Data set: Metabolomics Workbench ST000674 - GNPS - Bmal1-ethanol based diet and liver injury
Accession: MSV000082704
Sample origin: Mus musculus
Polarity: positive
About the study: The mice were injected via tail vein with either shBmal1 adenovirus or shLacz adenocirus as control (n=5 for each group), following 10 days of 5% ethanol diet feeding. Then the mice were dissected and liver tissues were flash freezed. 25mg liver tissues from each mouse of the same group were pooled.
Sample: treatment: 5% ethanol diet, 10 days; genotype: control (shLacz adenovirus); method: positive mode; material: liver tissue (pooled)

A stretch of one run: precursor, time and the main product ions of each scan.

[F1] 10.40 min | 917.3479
• 611.877 / 5
• 612.884 / 65
• 613.892 / 34
• 614.893 / 4
• 917.343 / 100

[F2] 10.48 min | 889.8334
• 575.502 / 7
• 576.508 / 12
• 589.518 / 52
• 590.523 / 100
• 591.535 / 22
• 592.539 / 40
• 601.521 / 17
• 602.522 / 39
• 603.534 / 20
• 604.539 / 42
• 616.539 / 15
• 618.556 / 6
• 871.863 / 36
• 872.777 / 13

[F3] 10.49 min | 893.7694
• 59.065 / 7
• 551.484 / 5
• 551.506 / 27
• 577.520 / 100
• 578.524 / 13
• 601.524 / 3
• 619.506 / 4
• 806.562 / 10
• 833.754 / 15

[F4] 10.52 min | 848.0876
• 263.242 / 17
• 547.493 / 32
• 548.463 / 24
• 548.484 / 56
• 549.481 / 36
• 549.492 / 48
• 550.489 / 95
• 573.479 / 24
• 573.501 / 16
• 574.517 / 24
• 575.519 / 24
• 576.510 / 100
• 602.529 / 42
• 760.599 / 19

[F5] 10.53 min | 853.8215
• 551.497 / 7
• 552.507 / 23
• 553.511 / 37
• 554.515 / 26
• 577.518 / 11
• 578.520 / 58
• 579.527 / 100
• 580.530 / 88

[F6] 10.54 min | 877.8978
• 265.254 / 5
• 576.508 / 4
• 577.518 / 73
• 578.521 / 100
• 603.534 / 54
• 604.537 / 80
• 606.552 / 3
• 860.779 / 12

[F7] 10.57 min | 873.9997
• 263.237 / 3
• 573.488 / 32
• 574.491 / 58
• 575.501 / 47
• 576.504 / 100
• 577.517 / 8
• 578.521 / 13
• 599.505 / 17
• 600.506 / 40
• 601.517 / 27
• 602.522 / 67
• 604.538 / 3
• 838.739 / 6
• 856.745 / 37

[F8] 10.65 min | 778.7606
• 239.237 / 12
• 761.736 / 100
• 778.766 / 23

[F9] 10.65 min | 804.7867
• 265.253 / 4
• 501.461 / 5
• 519.480 / 20
• 787.754 / 100
• 804.780 / 32

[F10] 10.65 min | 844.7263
• 184.075 / 2
• 523.471 / 1
• 545.457 / 5
• 547.472 / 21
• 549.491 / 4
• 571.472 / 7
• 573.486 / 39
• 575.504 / 3
• 577.521 / 7
• 599.507 / 8
• 601.521 / 3
• 603.536 / 2
• 827.713 / 6
• 844.735 / 100

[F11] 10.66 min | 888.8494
• 575.502 / 11
• 577.522 / 6
• 589.519 / 100
• 591.532 / 32
• 601.519 / 25
• 603.533 / 54
• 615.533 / 9
• 617.550 / 6
• 871.773 / 10

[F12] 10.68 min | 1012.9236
• 88.114 / 2
• 102.129 / 26
• 584.560 / 1
• 603.546 / 2
• 881.762 / 1
• 995.821 / 1
• 1012.926 / 100

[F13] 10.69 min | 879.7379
• 551.504 / 8
• 552.508 / 14
• 577.520 / 52
• 578.523 / 85
• 579.532 / 54
• 580.536 / 74
• 604.539 / 5
• 605.549 / 67
• 606.553 / 100
• 862.791 / 4

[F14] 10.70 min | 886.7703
• 575.507 / 9
• 578.521 / 8
• 579.529 / 7
• 580.537 / 7
• 587.523 / 98
• 589.537 / 100
• 601.520 / 63
• 603.534 / 22
• 604.538 / 28
• 606.558 / 14
• 613.523 / 10
• 869.761 / 10
• 869.797 / 19
• 879.819 / 7

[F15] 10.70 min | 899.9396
• 575.503 / 10
• 576.506 / 17
• 577.518 / 37
• 578.521 / 69
• 599.502 / 45
• 600.506 / 94
• 601.519 / 50
• 602.521 / 100
• 603.535 / 11
• 604.537 / 20
• 625.518 / 12
• 626.522 / 29
• 628.537 / 9
• 882.760 / 81

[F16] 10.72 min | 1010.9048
• 74.102 / 3
• 100.116 / 3
• 102.129 / 7
• 577.527 / 4
• 632.567 / 3
• 665.581 / 2
• 711.622 / 2
• 909.776 / 10
• 909.800 / 9
• 925.754 / 2
• 950.731 / 5
• 993.846 / 6
• 993.889 / 4
• 1010.902 / 100

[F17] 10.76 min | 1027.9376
• 88.114 / 59
• 114.095 / 24
• 115.095 / 34
• 116.143 / 32
• 140.080 / 30
• 141.142 / 13
• 184.071 / 23
• 184.079 / 6
• 603.535 / 31
• 604.553 / 8
• 631.552 / 24
• 631.573 / 24
• 1010.761 / 100

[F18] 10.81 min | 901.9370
• 577.519 / 5
• 578.523 / 10
• 601.518 / 63
• 602.521 / 100
• 603.534 / 33
• 604.537 / 61
• 627.534 / 4
• 628.538 / 9
• 866.768 / 4
• 884.777 / 28

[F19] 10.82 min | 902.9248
• 265.253 / 4
• 575.503 / 6
• 577.518 / 5
• 601.519 / 10
• 602.522 / 9
• 603.532 / 100
• 604.543 / 9
• 605.544 / 14
• 629.549 / 8
• 631.566 / 3
• 885.788 / 13

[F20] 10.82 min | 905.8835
• 575.504 / 11
• 576.507 / 20
• 577.518 / 36
• 578.521 / 54
• 603.534 / 44
• 604.537 / 70
• 605.548 / 74
• 606.551 / 100
• 607.568 / 8
• 608.568 / 16
• 631.566 / 36
• 632.568 / 66
• 634.585 / 10
• 888.809 / 12

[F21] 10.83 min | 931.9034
• 576.507 / 11
• 601.519 / 19
• 602.523 / 33
• 603.534 / 44
• 604.536 / 65
• 606.552 / 11
• 629.551 / 9
• 630.553 / 19
• 631.565 / 66
• 632.567 / 100
• 633.584 / 20
• 634.584 / 40
• 658.586 / 16
• 914.824 / 23

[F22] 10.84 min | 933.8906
• 602.521 / 10
• 603.527 / 24
• 604.535 / 40
• 605.541 / 48
• 606.544 / 39
• 631.559 / 20
• 632.570 / 48
• 633.573 / 100
• 634.577 / 91
• 635.587 / 20
• 636.590 / 18
• 659.589 / 7
• 660.593 / 8
• 916.828 / 21

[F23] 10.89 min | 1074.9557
• 547.483 / 1
• 549.489 / 9
• 575.499 / 7
• 577.518 / 20
• 578.528 / 1
• 603.535 / 3
• 775.680 / 15
• 801.695 / 36
• 803.710 / 8
• 829.726 / 4
• 997.800 / 2
• 1057.027 / 1
• 1057.936 / 4
• 1074.960 / 100

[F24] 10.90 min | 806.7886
• 184.074 / 60
• 267.269 / 7
• 519.482 / 5
• 789.766 / 100
• 803.980 / 3
• 806.795 / 31

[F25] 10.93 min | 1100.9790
• 547.476 / 3
• 549.485 / 6
• 551.503 / 2
• 573.475 / 2
• 575.500 / 18
• 577.519 / 23
• 603.530 / 9
• 801.692 / 32
• 803.706 / 6
• 827.708 / 36
• 829.726 / 9
• 855.746 / 3
• 1083.965 / 6
• 1100.978 / 100

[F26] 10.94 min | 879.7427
• 577.516 / 37
• 578.522 / 91
• 579.526 / 100
• 580.531 / 90
• 603.530 / 6
• 604.537 / 22
• 605.543 / 74
• 606.550 / 97
• 862.781 / 6

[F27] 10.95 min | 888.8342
• 563.540 / 3
• 575.504 / 7
• 589.526 / 100
• 591.567 / 54
• 601.517 / 25
• 603.532 / 36
• 615.541 / 5
• 615.570 / 4
• 871.801 / 16

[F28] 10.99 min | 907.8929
• 577.518 / 63
• 578.521 / 87
• 579.531 / 3
• 580.535 / 5
• 605.550 / 25
• 606.553 / 47
• 607.565 / 52
• 608.567 / 81
• 633.580 / 60
• 634.583 / 100
• 890.823 / 4

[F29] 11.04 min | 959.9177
• 576.509 / 9
• 601.521 / 21
• 602.524 / 33
• 603.536 / 26
• 604.540 / 43
• 630.556 / 11
• 631.568 / 13
• 632.571 / 24
• 659.598 / 55
• 660.601 / 100
• 661.616 / 19
• 662.618 / 42
• 686.618 / 10
• 942.858 / 19

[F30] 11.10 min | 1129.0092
• 549.488 / 2
• 573.490 / 3
• 575.503 / 25
• 577.519 / 23
• 601.520 / 4
• 603.535 / 13
• 829.728 / 32
• 831.744 / 9
• 855.744 / 43
• 857.759 / 8
• 1111.985 / 9
• 1129.010 / 100
